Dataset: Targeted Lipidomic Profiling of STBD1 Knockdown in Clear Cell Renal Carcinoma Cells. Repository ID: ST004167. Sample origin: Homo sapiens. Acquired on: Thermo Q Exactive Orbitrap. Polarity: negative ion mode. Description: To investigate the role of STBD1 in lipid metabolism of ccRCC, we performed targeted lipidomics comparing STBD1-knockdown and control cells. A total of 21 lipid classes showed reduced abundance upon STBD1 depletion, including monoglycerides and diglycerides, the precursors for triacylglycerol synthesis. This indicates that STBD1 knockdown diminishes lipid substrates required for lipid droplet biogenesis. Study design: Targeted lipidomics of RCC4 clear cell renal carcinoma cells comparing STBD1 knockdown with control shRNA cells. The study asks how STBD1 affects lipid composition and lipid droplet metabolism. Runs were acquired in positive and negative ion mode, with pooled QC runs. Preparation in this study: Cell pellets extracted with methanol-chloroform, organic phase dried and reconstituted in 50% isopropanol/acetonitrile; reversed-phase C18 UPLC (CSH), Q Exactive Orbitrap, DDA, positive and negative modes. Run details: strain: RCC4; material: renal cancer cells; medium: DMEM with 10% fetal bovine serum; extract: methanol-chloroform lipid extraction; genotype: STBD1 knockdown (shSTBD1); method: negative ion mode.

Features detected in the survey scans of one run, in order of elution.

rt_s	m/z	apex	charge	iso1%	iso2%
541	1023.5410	8.1e4	-	-	-
541	1070.5587	4.6e4	-	-	-
541	874.5351	3.7e4	-	-	-
541	802.5008	3.3e4	-	-	-
541	946.5328	3.1e4	-	-	-
541	249.1491	2.7e4	-	-	-
541	904.5681	2.6e4	-	-	-
541	241.1442	2.2e4	-	-	-
543	707.5235	8.1e4	-	-	-
543	256.9550	7.4e4	-	-	-
543	806.5466	5.1e4	1	55	37
543	953.5533	3.6e4	-	-	-
543	761.5547	3.2e4	-	-	-
543	310.9312	2.9e4	-	-	-
543	210.9493	2.6e4	-	-	-
543	493.2429	2.1e4	-	-	-
545	905.5364	9.4e4	1	36	-
545	646.4819	8.9e4	1	38	-
545	822.4827	7.6e4	-	-	-
545	968.4859	7.3e4	1	74	-
545	894.4827	2.8e4	-	-	-
545	892.6077	2.6e4	-	-	-
545	225.8969	2.5e4	-	-	-
545	377.2732	1.9e4	-	-	-
545	229.1079	1.9e4	-	-	-
546	826.5636	1.2e5	1	42	-
546	880.5679	1.0e5	1	65	26
546	594.5106	6.3e4	-	-	-
546	384.9356	4.1e4	-	-	-
546	228.1601	2.2e4	-	-	-
546	753.5374	2.1e4	-	-	-
546	202.9392	2.0e4	-	-	-
546	811.5335	1.6e4	-	-	-
548	786.5661	1.6e5	-	-	-
548	491.3596	6.6e4	1	48	-
548	316.9479	5.8e4	-	-	-
548	898.5400	5.0e4	-	-	-
548	219.8451	4.4e4	-	-	-
548	948.5512	4.3e4	-	-	-
548	378.9185	3.1e4	-	-	-
548	215.8682	2.9e4	-	-	-
548	253.1446	1.7e4	-	-	-
550	845.5271	1.3e5	1	54	-
550	906.5831	9.0e4	1	70	-
550	763.5979	6.4e4	-	-	-
550	767.5086	4.4e4	-	-	-
550	239.1286	2.9e4	-	-	-
550	215.0921	2.4e4	-	-	-
551	1067.5276	1.5e5	1	50	-
551	830.5512	1.0e5	1	52	-
551	921.5246	9.1e4	1	52	-
551	863.6519	9.0e4	-	-	-
551	989.5118	7.5e4	1	45	-
551	863.4967	6.2e4	-	-	-
551	265.1479	5.9e4	-	-	-
551	916.4468	5.0e4	-	-	-
551	225.7935	3.6e4	-	-	-
551	220.1464	2.9e4	-	-	-
551	770.4963	2.6e4	-	-	-
551	283.2642	2.4e4	-	-	-
551	487.3220	1.9e4	-	-	-
553	780.4723	1.3e5	1	55	52
553	1446.0327	8.4e4	-	-	-
553	740.4859	8.0e4	-	-	-
553	852.4708	6.1e4	-	-	-
553	862.5599	6.1e4	-	-	-
553	993.5228	5.9e4	1	68	-
553	842.4675	4.9e4	-	-	-
553	271.1915	4.1e4	-	-	-
553	988.4409	4.0e4	-	-	-
553	326.2206	2.8e4	-	-	-
553	499.3639	2.3e4	-	-	-
553	772.5915	1.9e4	-	-	-
553	327.2177	1.8e4	-	-	-
553	275.8796	1.6e4	-	-	-
555	848.4568	9.3e4	1	56	-
555	946.5790	8.7e4	1	52	-
555	994.4622	8.2e4	1	39	-
555	1472.0469	7.3e4	-	-	-
555	920.4586	6.5e4	1	74	-
555	702.5431	6.3e4	-	-	-
555	421.2270	3.7e4	-	-	-
555	904.4819	3.1e4	-	-	-
555	215.1649	2.7e4	-	-	-
556	904.6076	8.5e4	-	-	-
556	474.2859	8.2e4	-	-	-
556	1494.0304	5.3e4	-	-	-
556	344.1355	3.5e4	-	-	-
556	283.1704	3.3e4	-	-	-
556	211.0972	2.6e4	-	-	-
556	1014.4611	2.2e4	-	-	-
556	341.2697	2.2e4	-	-	-
556	309.1710	1.8e4	-	-	-
558	952.4908	1.6e5	1	57	-
558	806.4868	1.5e5	1	81	-
558	796.5117	1.1e5	1	47	-
558	248.9600	7.9e4	-	-	-
558	874.4715	6.1e4	1	51	-
558	338.1975	4.4e4	-	-	-
558	946.4747	4.2e4	-	-	-
558	942.4608	3.8e4	-	-	-
559	856.5647	8.2e4	-	-	-
559	361.1636	6.9e4	-	-	-
559	911.5735	5.9e4	-	-	-
559	765.5723	3.8e4	-	-	-
561	718.5384	1.1e5	-	-	-
561	842.5325	1.0e5	-	-	-
561	982.5230	9.5e4	-	-	-
561	948.5937	9.2e4	1	65	-
561	229.8739	5.1e4	-	-	-
561	1025.5555	4.9e4	-	-	-
561	239.9491	4.4e4	-	-	-
561	306.9378	2.2e4	-	-	-
561	485.3484	1.8e4	-	-	-
561	270.2155	1.8e4	-	-	-
563	768.5315	1.5e5	-	-	-
563	674.5114	1.1e5	1	49	-
563	930.5231	5.4e4	-	-	-
563	770.5309	5.2e4	1	57	-
564	1008.5384	1.2e5	1	76	-
564	766.5030	6.5e4	-	-	-
564	793.5190	6.1e4	-	-	-
564	851.5654	5.2e4	-	-	-
566	1700.1304	8.0e4	-	-	-
566	1484.1030	5.8e4	1	82	-
566	1606.1199	5.4e4	-	-	-
568	1570.1040	9.4e4	1	111	-
568	1554.1248	7.6e4	-	-	-
568	201.2727	7.5e4	-	-	-
568	821.1003	7.5e4	-	-	-
568	918.5549	7.0e4	-	-	-
568	341.2334	5.6e4	-	-	-
568	233.1028	4.8e4	-	-	-
568	233.1544	3.5e4	-	-	-
569	934.5337	1.1e5	1	69	-
569	241.1442	3.7e4	-	-	-
569	201.1492	3.0e4	-	-	-
571	779.7623	1.0e5	-	-	-
571	255.2328	6.0e4	-	-	-
571	204.3604	6.0e4	-	-	-
572	696.4878	1.3e5	-	-	-
572	843.5371	5.3e4	-	-	-
572	944.5685	5.0e4	-	-	-
572	255.1601	3.0e4	-	-	-
574	1658.1571	1.4e5	1	103	-
574	626.5366	1.2e5	-	-	-
574	1575.1391	1.2e5	1	67	51
574	624.5213	1.2e5	-	-	-
574	697.4913	9.8e4	-	-	-
574	283.1915	8.0e4	-	-	-
576	793.5544	1.3e5	-	-	-
576	1534.1204	1.0e5	1	112	57
576	1684.1714	8.3e4	1	73	-
576	830.6581	8.1e4	-	-	-
576	1509.1099	7.9e4	-	-	-
576	847.5829	7.8e4	-	-	-
576	1726.1441	6.4e4	1	88	-
576	882.5573	5.7e4	-	-	-
576	857.8874	5.7e4	-	-	-
576	868.6082	4.8e4	-	-	-
576	295.2280	3.2e4	-	-	-
577	888.5484	1.4e5	-	-	-
577	960.5491	7.2e4	1	68	-
577	922.5805	5.0e4	-	-	-
577	842.5303	3.8e4	-	-	-
579	884.5031	1.0e5	1	46	-
579	956.5350	6.4e4	1	56	-
579	758.4955	5.7e4	-	-	-
579	816.5694	5.2e4	-	-	-
579	1028.5362	4.8e4	-	-	-
579	952.4951	4.4e4	-	-	-
579	271.1916	3.7e4	-	-	-
581	1034.5539	1.4e5	1	60	28
581	617.5829	9.1e4	-	-	-
581	239.9028	6.9e4	-	-	-
581	800.5580	5.4e4	-	-	-
581	801.5646	5.3e4	-	-	-
581	1102.5414	4.8e4	1	69	-
581	1076.5236	4.7e4	-	-	-
581	244.6583	3.2e4	-	-	-
581	221.8422	2.2e4	-	-	-
582	936.6625	9.9e4	-	-	-
582	864.6365	7.1e4	1	56	-
582	242.9435	3.8e4	-	-	-
582	945.5702	3.7e4	-	-	-
582	865.5872	3.0e4	-	-	-
582	384.9353	2.8e4	-	-	-
582	241.1444	2.4e4	-	-	-
582	257.2123	2.2e4	-	-	-
582	207.1386	1.9e4	-	-	-
584	789.5848	1.6e5	-	-	-
584	886.5653	8.5e4	1	55	-
584	600.4940	8.3e4	-	-	-
584	862.5972	8.1e4	1	43	-
584	754.5396	6.9e4	-	-	-
584	625.5175	6.8e4	-	-	-
584	802.5975	4.5e4	-	-	-
584	826.5976	4.1e4	-	-	-
584	239.1287	3.1e4	-	-	-
584	219.8451	2.9e4	-	-	-
584	378.9182	2.6e4	-	-	-
584	213.1493	2.5e4	-	-	-
585	920.4865	1.5e5	1	56	-
585	1502.1174	1.2e5	1	81	40
585	774.4835	1.1e5	1	46	-
585	1570.1038	6.8e4	1	89	37
585	1476.1015	4.7e4	1	116	-
585	988.4744	4.2e4	-	-	-
585	932.6381	3.2e4	-	-	-
585	225.1493	2.7e4	-	-	-
585	207.0661	2.0e4	-	-	-
585	345.1917	1.8e4	-	-	-
587	914.4705	4.0e4	-	-	-
587	859.6180	3.2e4	-	-	-
587	225.1129	2.5e4	-	-	-
589	849.5858	8.9e4	1	47	-
589	1484.0660	7.8e4	-	-	-
589	1552.1332	6.8e4	-	-	-
589	1482.0518	6.5e4	-	-	-
589	896.4987	6.4e4	-	-	-
589	941.6091	4.4e4	-	-	-
589	311.2230	4.3e4	-	-	-
589	1596.1188	4.0e4	1	110	-
589	421.2269	3.9e4	-	-	-
589	248.9624	3.7e4	-	-	-
589	753.5530	2.5e4	-	-	-
589	228.1603	2.0e4	-	-	-
590	1532.0700	1.3e5	1	92	65
590	842.4662	1.1e5	1	44	-
590	1528.1332	1.0e5	1	79	30
590	824.4994	9.2e4	-	-	-
590	1460.0700	9.1e4	1	106	59
590	826.5006	8.4e4	-	-	-
590	970.5017	7.5e4	1	53	-
590	719.6489	6.0e4	-	-	-
590	851.5148	5.8e4	-	-	-
590	285.2072	5.8e4	-	-	-
590	243.1237	2.7e4	-	-	-
590	213.0767	2.1e4	-	-	-
590	309.1710	1.9e4	-	-	-
592	1508.0665	1.6e5	1	94	-
592	872.4983	1.2e5	1	53	-
592	741.5378	1.2e5	-	-	-
592	712.5290	1.1e5	1	39	-
592	840.5145	9.7e4	1	52	-
592	928.5308	9.0e4	1	48	-
592	1576.0538	7.2e4	1	91	-
592	1536.0997	7.0e4	-	-	-
592	862.4948	4.1e4	-	-	-
592	281.2493	3.9e4	-	-	-
592	255.1966	3.0e4	-	-	-
594	827.5186	1.3e5	1	53	-
594	940.4853	1.1e5	1	44	-
594	936.4724	5.2e4	-	-	-
594	1008.4707	4.1e4	-	-	-
594	924.5072	3.4e4	-	-	-
594	933.4662	2.1e4	-	-	-
595	1014.4882	9.5e4	1	52	27
595	1397.7884	6.1e4	1	81	-
595	727.5475	5.6e4	-	-	-
595	1001.4544	4.1e4	-	-	-
595	1082.4758	3.5e4	-	-	-
597	1303.7857	1.1e5	1	81	-
597	868.4858	1.1e5	1	44	35
597	1076.4604	3.1e4	-	-	-
597	457.3174	2.2e4	-	-	-
598	683.4433	1.4e5	-	-	-
598	673.4149	9.3e4	-	-	-
598	581.5265	8.8e4	1	48	-
598	610.5216	8.5e4	-	-	-
598	832.7046	8.0e4	-	-	-
598	696.5092	6.2e4	-	-	-
598	898.5396	5.7e4	-	-	-
598	628.5526	5.7e4	-	-	-
598	384.9355	5.5e4	-	-	-
598	663.3859	4.5e4	-	-	-
598	227.1286	4.4e4	-	-	-
598	626.5371	4.3e4	-	-	-
598	932.5998	3.5e4	-	-	-
598	216.0116	3.4e4	-	-	-
598	938.4722	3.1e4	-	-	-
598	203.0598	2.5e4	-	-	-
598	230.9556	2.4e4	-	-	-
598	219.0871	1.8e4	-	-	-
598	1009.5414	1.8e4	-	-	-
598	439.8890	1.2e4	-	-	-
600	943.7404	1.7e5	1	59	20
600	819.7339	1.4e5	1	54	49
600	830.5552	9.3e4	1	66	-
600	846.7537	7.1e4	1	63	-
600	860.5673	4.8e4	-	-	-
600	688.5284	4.8e4	1	57	-
600	381.2802	4.7e4	-	-	-
600	895.5019	3.6e4	-	-	-
600	1083.4788	2.6e4	-	-	-
600	241.9460	2.3e4	-	-	-
600	227.1649	2.1e4	-	-	-
602	738.5449	1.0e5	1	51	-
602	1046.4945	6.8e4	-	-	-
602	992.5831	4.7e4	1	74	-
602	1519.0996	3.9e4	-	-	-
602	829.5792	3.2e4	-	-	-
602	714.5418	3.0e4	-	-	-
602	841.5790	2.6e4	-	-	-
602	747.5654	2.5e4	-	-	-
602	846.5795	2.1e4	-	-	-
602	325.8624	2.1e4	-	-	-
602	962.4809	1.8e4	-	-	-
603	978.5062	1.6e5	1	64	-
603	832.5051	1.5e5	-	-	-
603	924.5958	1.4e5	1	55	-
603	900.4907	6.9e4	-	-	-
603	859.5221	6.0e4	-	-	-
603	924.5547	5.7e4	1	57	-
603	800.5601	4.9e4	-	-	-
603	810.6567	4.6e4	-	-	-
603	972.4874	4.1e4	-	-	-
603	894.4907	3.8e4	-	-	-
603	728.5561	3.2e4	-	-	-
603	968.4775	3.0e4	-	-	-
603	279.8567	2.3e4	-	-	-
603	473.3062	2.3e4	-	-	-
603	489.2780	2.2e4	-	-	-
603	229.1080	1.9e4	-	-	-
603	299.9607	1.9e4	-	-	-
603	1060.5715	1.6e4	-	-	-
603	207.0662	1.6e4	-	-	-
605	856.5687	1.4e5	1	46	-
605	838.5965	1.1e5	1	57	-
605	954.5667	1.1e5	1	52	-
605	792.5162	7.3e4	1	54	-
605	808.5626	5.5e4	1	47	48
605	1022.5532	5.2e4	1	84	-
605	844.7227	4.9e4	-	-	-
605	876.5511	3.6e4	-	-	-
605	701.5121	3.6e4	-	-	-
605	248.9836	2.9e4	-	-	-
605	950.6111	2.7e4	-	-	-
605	229.9203	2.2e4	-	-	-
605	847.5468	2.1e4	-	-	-
605	796.5879	2.0e4	-	-	-
605	289.1296	2.0e4	-	-	-
605	914.5295	1.8e4	-	-	-
606	912.5954	1.3e5	1	60	-
606	980.5811	5.5e4	1	55	-
606	934.6163	3.3e4	1	61	-
606	610.5423	3.1e4	-	-	-
606	267.1967	2.5e4	-	-	-
606	815.7472	2.3e4	-	-	-
608	842.5957	1.6e5	-	-	-
608	867.6318	9.4e4	-	-	-
608	728.6067	5.7e4	-	-	-
608	704.5602	3.8e4	-	-	-
608	958.5158	2.4e4	-	-	-
608	1365.9737	2.1e4	-	-	-
608	1090.5394	1.9e4	-	-	-
608	253.1445	1.8e4	-	-	-
610	613.5165	1.6e5	1	43	-
610	900.5555	1.3e5	1	47	31
610	850.6421	1.2e5	1	51	-
610	710.5036	8.1e4	1	58	-
610	1534.8971	7.0e4	1	88	-
610	664.5138	6.7e4	-	-	-
610	968.5426	5.8e4	1	51	-
610	1124.7303	5.4e4	1	60	-
610	933.5688	4.3e4	-	-	-
610	822.5401	3.7e4	-	-	-
610	882.5838	3.5e4	-	-	-
610	1036.5306	2.7e4	-	-	-
611	1440.8952	1.6e5	1	77	-
611	959.5842	1.2e5	1	44	25
611	220.1466	3.8e4	-	-	-
611	800.6258	3.8e4	1	41	-
611	755.5563	3.4e4	-	-	-
611	1048.5686	3.1e4	-	-	-
611	890.5276	2.9e4	-	-	-
611	894.5395	2.3e4	-	-	-
611	493.2420	2.1e4	-	-	-
611	962.5271	1.9e4	-	-	-
611	921.5592	1.9e4	-	-	-
611	971.4992	1.5e4	-	-	-
613	361.1636	8.8e4	-	-	-
613	601.5167	8.3e4	-	-	-
613	248.9866	4.3e4	-	-	-
613	861.5399	3.4e4	-	-	-
613	892.6433	2.9e4	1	73	-
613	487.3222	2.0e4	-	-	-
613	932.5231	1.9e4	-	-	-
615	1331.8169	7.3e4	-	-	-
615	730.5755	7.2e4	1	61	-
615	704.5237	6.2e4	-	-	-
615	1048.5057	3.6e4	1	87	-
615	904.5712	3.6e4	-	-	-
615	988.5421	3.3e4	-	-	-
615	875.5729	2.7e4	-	-	-
615	306.9194	2.5e4	-	-	-
616	1176.7625	1.6e5	1	62	24
616	780.5672	1.4e5	1	62	46
616	994.5593	1.3e5	1	45	-
616	792.5546	9.5e4	-	-	-
